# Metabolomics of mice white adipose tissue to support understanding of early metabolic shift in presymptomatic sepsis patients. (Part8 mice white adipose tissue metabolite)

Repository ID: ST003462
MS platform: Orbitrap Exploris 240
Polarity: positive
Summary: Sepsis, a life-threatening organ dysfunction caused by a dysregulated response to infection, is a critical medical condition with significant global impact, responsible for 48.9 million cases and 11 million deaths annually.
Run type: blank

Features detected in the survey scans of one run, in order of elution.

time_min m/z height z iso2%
14.48 691.350 8.6e4 - -
14.48 591.496 8.0e4 - -
14.48 369.384 7.5e4 - -
14.48 158.962 7.1e4 - -
14.48 200.165 6.6e4 - -
14.48 111.044 6.5e4 - -
14.48 121.954 5.7e4 - -
14.48 275.277 5.1e4 - -
14.49 477.301 9.4e4 - -
14.49 475.173 7.4e4 - -
14.49 225.110 7.1e4 - -
14.49 220.935 5.8e4 - -
14.49 684.297 5.8e4 - -
14.49 135.969 5.7e4 - -
14.49 628.381 5.2e4 - -
14.50 356.279 2.0e5 - -
14.50 371.225 8.4e4 - -
14.50 250.188 7.0e4 - -
14.50 136.990 6.9e4 - -
14.50 269.211 6.1e4 - -
14.50 237.221 6.1e4 - -
14.50 812.607 5.9e4 - -
14.51 587.868 8.5e4 - -
14.51 172.170 8.0e4 - -
14.51 265.179 6.6e4 - -
14.51 700.426 5.9e4 - -
14.51 337.932 5.4e4 - -
14.52 601.375 8.3e4 - -
14.52 595.372 7.2e4 - -
14.53 361.222 6.9e4 - -
14.53 282.204 6.6e4 - -
14.53 119.085 6.2e4 - -
14.53 170.154 5.2e4 - -
14.55 154.123 6.2e4 - -
14.55 177.956 6.0e4 - -
14.55 246.243 5.9e4 - -
14.55 177.112 4.9e4 - -
14.56 243.195 7.3e4 - -
14.56 448.350 6.8e4 - -
14.56 268.227 6.0e4 - -
14.56 191.143 5.4e4 - -
14.57 496.421 6.5e4 - -
14.57 267.268 6.2e4 - -
14.57 196.126 5.6e4 - -
14.57 454.767 5.5e4 - -
14.57 350.327 5.5e4 - -
14.58 533.341 6.7e4 - -
14.58 106.086 6.1e4 - -
14.58 631.894 5.8e4 - -
14.58 67.054 5.8e4 - -
14.58 297.242 5.8e4 - -
14.59 469.329 6.8e4 - -
14.59 278.246 5.9e4 - -
14.59 535.836 5.6e4 - -
14.59 241.180 5.3e4 - -
14.60 112.039 8.2e4 - -
14.60 73.969 6.2e4 - -
14.60 181.987 5.7e4 - -
14.61 522.753 7.5e4 - -
14.61 380.301 7.4e4 - -
14.61 439.379 6.8e4 - -
14.61 555.353 6.3e4 - -
14.61 319.284 6.0e4 - -
14.61 114.055 5.5e4 - -
14.61 303.289 5.4e4 - -
14.61 288.290 5.3e4 - -
14.62 230.183 6.4e4 - -
14.62 397.272 6.0e4 - -
14.62 656.401 5.9e4 - -
14.62 241.143 5.5e4 - -
14.63 573.359 8.2e4 - -
14.63 207.159 7.1e4 - -
14.63 88.022 6.2e4 - -
14.63 513.416 5.7e4 - -
14.63 93.070 5.6e4 - -
14.63 285.206 5.3e4 - -
14.64 334.308 1.3e5 - -
14.64 535.335 9.4e4 - -
14.64 221.154 5.8e4 - -
14.65 614.484 6.4e4 - -
14.65 158.118 5.9e4 - -
14.65 271.190 5.3e4 - -
14.65 309.241 4.9e4 - -
14.67 133.960 6.1e4 - -
14.68 153.127 7.8e4 - -
14.68 332.289 5.8e4 - -
14.68 637.468 5.5e4 - -
14.69 804.489 7.3e4 - -
14.69 202.144 6.9e4 - -
14.69 130.123 6.6e4 - -
14.69 282.204 6.3e4 - -
14.69 452.395 5.9e4 - -
14.70 177.956 6.7e4 - -
14.70 760.463 5.9e4 - -
14.71 521.829 1.1e5 - -
14.71 197.117 9.4e4 - -
14.71 402.358 6.7e4 - -
14.71 350.326 6.4e4 - -
14.71 129.048 6.1e4 - -
14.71 199.126 5.8e4 - -
